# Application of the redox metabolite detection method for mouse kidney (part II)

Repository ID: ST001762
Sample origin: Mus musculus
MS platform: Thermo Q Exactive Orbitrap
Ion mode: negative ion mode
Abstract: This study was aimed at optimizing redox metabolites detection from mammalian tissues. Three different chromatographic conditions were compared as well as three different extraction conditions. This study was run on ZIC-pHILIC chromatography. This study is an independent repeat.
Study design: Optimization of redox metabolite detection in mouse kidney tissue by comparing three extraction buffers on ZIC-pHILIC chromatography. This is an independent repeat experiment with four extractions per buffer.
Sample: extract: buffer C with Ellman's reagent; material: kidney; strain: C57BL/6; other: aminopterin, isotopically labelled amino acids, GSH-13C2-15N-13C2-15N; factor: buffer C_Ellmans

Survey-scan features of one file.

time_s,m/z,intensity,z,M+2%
610,141.092,8.6e4,-,-
612,379.029,1.1e6,1,-
612,164.057,6.4e5,-,-
612,420.072,4.2e5,1,-
612,377.013,2.5e5,1,-
612,147.024,2.3e5,-,-
612,296.038,2.3e5,-,-
612,441.050,2.1e5,1,-
612,628.059,1.8e5,1,-
612,129.025,1.8e5,-,-
612,129.015,1.6e5,-,-
612,268.916,1.5e5,3,-
612,217.016,1.5e5,-,-
612,246.977,1.5e5,-,-
612,208.046,1.3e5,-,-
612,426.162,1.2e5,-,-
612,94.993,8.8e4,-,-
612,184.977,8.1e4,-,-
612,135.045,7.8e4,-,-
613,417.053,8.9e4,-,-
614,317.110,9.6e5,1,-
614,423.040,4.2e5,1,-
614,425.003,3.2e5,1,-
614,613.143,2.7e5,1,-
614,191.011,2.7e5,-,-
614,271.105,2.3e5,1,-
614,258.038,2.3e5,-,-
614,216.048,1.4e5,-,-
614,293.013,1.0e5,-,-
614,146.018,1.0e5,-,-
614,306.940,9.3e4,-,-
614,174.052,9.1e4,-,-
614,502.980,8.9e4,1,-
614,344.032,8.0e4,-,-
615,407.028,4.1e5,-,-
615,243.027,3.0e5,-,-
615,403.062,2.3e5,-,-
615,280.104,2.2e5,1,-
615,361.039,1.5e5,1,-
615,351.098,8.9e4,-,-
616,75.009,9.3e5,-,-
616,229.553,6.9e5,2,-
616,401.132,4.5e5,1,-
616,405.029,3.2e5,1,-
616,294.994,3.0e5,-,-
616,171.041,1.7e5,-,-
616,228.997,7.9e4,-,-
619,213.002,2.4e5,-,-
619,343.029,2.1e5,-,-
619,399.042,1.8e5,1,-
620,482.097,1.3e5,1,-
621,539.067,4.5e5,1,-
621,260.089,1.9e5,-,-
621,171.103,1.6e5,-,-
621,259.130,1.6e5,-,-
621,313.004,1.5e5,-,-
621,561.050,1.4e5,1,-
621,166.054,1.4e5,-,-
621,242.078,1.3e5,-,-
621,177.041,1.2e5,-,-
621,261.028,1.1e5,-,-
621,372.971,1.1e5,-,-
621,252.994,9.8e4,-,-
621,135.945,8.3e4,-,-
621,192.973,7.8e4,-,-
622,557.079,1.6e5,1,-
622,390.982,1.6e5,-,-
623,369.022,6.1e5,1,-
623,152.989,5.8e5,-,-
623,133.014,5.0e5,-,-
623,167.997,3.5e5,-,-
623,233.078,2.7e5,-,-
623,421.039,2.5e5,1,-
623,267.073,1.8e5,-,-
623,347.121,8.9e4,-,-
623,119.050,7.8e4,-,-
624,695.091,1.7e5,-,-
624,281.126,1.1e5,-,-
625,239.017,1.1e6,1,10
625,173.016,1.1e6,2,-
625,99.009,1.0e6,-,-
625,266.088,6.1e5,1,-
625,231.027,5.9e5,-,-
625,239.034,1.6e5,-,-
625,158.127,1.1e5,-,-
625,319.115,1.1e5,-,-
627,488.059,2.7e5,1,-
627,303.013,1.5e5,-,-
627,194.906,1.2e5,-,-
627,246.073,9.4e4,-,-
627,169.087,9.1e4,-,-
627,382.551,8.3e4,-,-
627,118.041,8.2e4,-,-
629,103.004,6.4e5,-,-
629,275.125,2.2e5,1,-
629,161.994,1.8e5,-,-
629,283.070,1.7e5,-,-
629,377.017,1.7e5,1,-
629,393.049,1.4e5,-,-
629,369.032,1.2e5,-,-
